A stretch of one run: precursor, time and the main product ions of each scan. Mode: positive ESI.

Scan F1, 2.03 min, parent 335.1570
(135.0786, 963)
(137.0558, 999)
(139.0399, 612)
(183.8932, 162)
(209.0801, 684)
(221.0785, 738)
(223.1645, 666)
(266.1190, 171)
(300.9685, 450)
(315.1627, 666)

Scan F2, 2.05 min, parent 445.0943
(139.0377, 568)
(177.0929, 682)
(198.0060, 546)
(204.1025, 431)
(222.0169, 467)
(222.9926, 604)
(248.9771, 481)
(251.0215, 517)
(255.9372, 453)
(264.9937, 359)
(265.1429, 999)
(293.0561, 503)
(305.0112, 345)
(327.1908, 381)
(332.9185, 503)
(364.8856, 395)
(393.0293, 496)
(424.8886, 582)
(425.8364, 711)
(434.8559, 460)
(442.9911, 467)
(443.1597, 417)

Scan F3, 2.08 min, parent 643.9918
(183.0040, 758)
(233.0202, 952)
(291.0975, 195)
(323.1508, 516)
(348.0406, 228)
(350.9211, 657)
(365.0576, 355)
(367.0717, 416)
(373.0300, 402)
(383.0956, 376)
(403.1056, 369)
(445.1039, 999)
(473.0754, 443)
(556.7308, 335)
(558.9951, 463)
(559.0298, 818)
(560.7966, 597)
(567.5140, 382)
(577.9044, 476)
(623.6447, 195)
(625.0374, 288)
(626.9730, 563)

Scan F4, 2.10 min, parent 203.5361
(160.9905, 295)
(161.1262, 189)
(166.9672, 109)
(169.0446, 122)
(176.0199, 109)
(183.0246, 269)
(184.9674, 999)
(185.0113, 167)
(185.9815, 252)
(201.9431, 193)

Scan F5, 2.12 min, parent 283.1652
(97.1003, 778)
(98.0360, 817)
(133.0806, 250)
(134.0891, 221)
(158.9910, 999)
(165.1643, 778)
(177.1079, 970)
(177.1646, 817)
(178.1255, 692)
(178.9642, 231)
(195.1221, 864)
(215.0296, 192)
(223.1320, 644)
(237.8750, 615)
(239.1416, 413)
(246.8913, 817)
(251.0862, 749)
(253.0805, 365)
(265.2505, 682)
(265.8978, 596)
(279.0526, 778)
(281.1890, 788)

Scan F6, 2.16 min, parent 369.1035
(136.9894, 527)
(167.1080, 758)
(181.0337, 472)
(191.0440, 472)
(205.0295, 673)
(207.0562, 580)
(233.0658, 650)
(250.9372, 565)
(255.1764, 449)
(258.9529, 387)
(266.9460, 619)
(284.8789, 673)
(302.8851, 619)
(312.8775, 751)
(315.8584, 650)
(321.1222, 999)
(321.1857, 635)
(338.8884, 728)
(342.9501, 410)
(349.2402, 627)
(349.3839, 596)
(367.1089, 495)

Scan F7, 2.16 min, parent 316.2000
(95.0844, 932)
(102.0909, 732)
(182.0078, 181)
(213.1081, 704)
(216.2167, 419)
(232.9282, 628)
(248.0109, 837)
(259.1251, 552)
(260.1492, 571)
(287.7669, 162)
(287.9243, 999)
(293.3169, 124)
(297.1475, 799)

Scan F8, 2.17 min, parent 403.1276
(163.0328, 793)
(226.1771, 120)
(256.8821, 280)
(266.0269, 533)
(294.8261, 626)
(319.8177, 400)
(338.8820, 480)
(341.2349, 400)
(343.0350, 200)
(343.1063, 999)
(345.1156, 426)
(346.8999, 706)
(373.2324, 606)
(378.9836, 433)
(394.3740, 892)
(400.9100, 333)
(401.2291, 600)

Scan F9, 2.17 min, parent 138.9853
(84.9608, 808)
(95.0466, 57)
(102.9702, 999)
(111.0827, 170)
(120.9798, 696)
(121.0358, 103)

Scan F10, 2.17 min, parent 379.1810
(163.0365, 139)
(199.1318, 999)
(200.1365, 236)
(269.0360, 93)
(313.1423, 143)
(318.2301, 921)
(319.2267, 118)
(322.0100, 76)
(331.8817, 254)
(343.0352, 204)
(346.0866, 196)
(350.8688, 126)
(375.1683, 50)
(376.6616, 36)

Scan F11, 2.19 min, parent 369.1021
(137.0575, 216)
(147.0659, 999)
(147.1258, 306)
(172.8873, 576)
(245.8635, 900)
(269.0785, 549)
(307.0746, 729)
(316.3378, 774)
(324.1472, 459)
(347.3908, 162)
(366.2403, 315)
(367.1506, 486)

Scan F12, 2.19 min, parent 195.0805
(111.9366, 258)
(138.0661, 553)
(149.0128, 325)
(150.8175, 55)
(158.9677, 419)
(160.9737, 231)
(174.9824, 252)
(175.9697, 216)
(176.9824, 999)
(177.0060, 219)

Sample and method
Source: Homo sapiens
Instrument: maXis
Sample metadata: clinical group: healthy; material: facial skin swab; method: C18 reverse phase, ESI positive, maXis; extract: ethanol-water 1:1
Title: Shiseido skin samples
Keywords: skin, beauty products
